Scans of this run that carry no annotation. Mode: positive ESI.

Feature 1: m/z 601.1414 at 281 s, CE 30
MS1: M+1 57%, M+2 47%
89.0599 100
91.1081 31
133.0856 55
135.0615 38
181.0939 31
252.1379 34
368.2741 30
400.6683 32
429.1885 42
601.1404 60

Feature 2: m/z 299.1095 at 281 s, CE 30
71.0482 78
78.1080 69
149.1899 69
153.8025 78
186.9033 82
265.2173 84
299.1094 100

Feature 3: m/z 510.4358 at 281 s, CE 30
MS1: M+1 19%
89.0601 95
99.0668 77
106.1428 93
116.0909 100
168.0749 76
272.3272 90
289.2792 91
333.8861 79
360.8801 86
411.4890 88

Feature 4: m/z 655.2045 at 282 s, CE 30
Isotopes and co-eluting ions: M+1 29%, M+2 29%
69.9752 81
71.0982 70
232.1668 100
304.9570 92
527.6875 86

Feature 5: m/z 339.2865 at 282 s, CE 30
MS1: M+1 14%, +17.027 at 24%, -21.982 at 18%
57.9053 18
60.0415 17
85.9491 19
174.9054 18
213.1681 100
221.2791 22
339.2859 58

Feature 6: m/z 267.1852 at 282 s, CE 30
98.9844 50
155.8696 21
161.9972 32
183.0914 87
185.9032 42
213.1606 100
213.1747 26
222.0915 21
225.0421 66
267.1847 67

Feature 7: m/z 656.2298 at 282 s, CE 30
111.0494 18
116.0976 19
138.9779 18
190.9293 19
201.0948 19
211.1493 100
211.1623 90
324.8037 19
355.0695 34
432.1454 19

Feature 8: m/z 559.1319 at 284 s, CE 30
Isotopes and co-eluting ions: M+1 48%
55.0549 17
196.0932 10
198.9078 11
210.2392 12
210.2505 22
210.2662 100
285.0101 10
337.0764 13
418.9961 12
438.1632 9

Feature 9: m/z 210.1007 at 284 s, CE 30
168.0767 100
192.1016 22
208.0639 18

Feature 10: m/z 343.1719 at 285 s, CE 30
105.0337 75
153.1590 20
163.0752 94
166.9064 19
186.9812 23
211.9112 49
211.9269 100
243.8302 24
301.0589 63
343.1711 47

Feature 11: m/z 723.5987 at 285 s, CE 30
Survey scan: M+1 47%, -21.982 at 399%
121.0020 21
187.8199 21
215.8791 17
311.8713 17
315.0656 19
501.2370 20
698.9360 25
723.5980 100

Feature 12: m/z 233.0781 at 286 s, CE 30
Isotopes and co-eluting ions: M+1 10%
52.6163 14
55.6805 13
73.8333 13
95.5337 15
109.1987 13
135.2222 13
213.6362 49
213.6487 21
216.5550 13
233.0777 100

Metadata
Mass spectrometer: Thermo Q Exactive HF-X Orbitrap
Study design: Lipidomics of plasma lipoprotein fractions separated by size exclusion chromatography from transgenic mice carrying human PNPLA3 I148M or wild-type PNPLA3. The aim is to compare triglyceride abundance across VLDL fractions to assess VLDL secretion differences.
Sample: method: reversed phase C30, polarity switching; run type: pooled QC; chromatography: Reversed phase; Thermo Accucore C30 (150 x 2.1 mm, 2.6 µm); sample source: Plasma VLDL Fraction; sec fraction: QC Pool
Data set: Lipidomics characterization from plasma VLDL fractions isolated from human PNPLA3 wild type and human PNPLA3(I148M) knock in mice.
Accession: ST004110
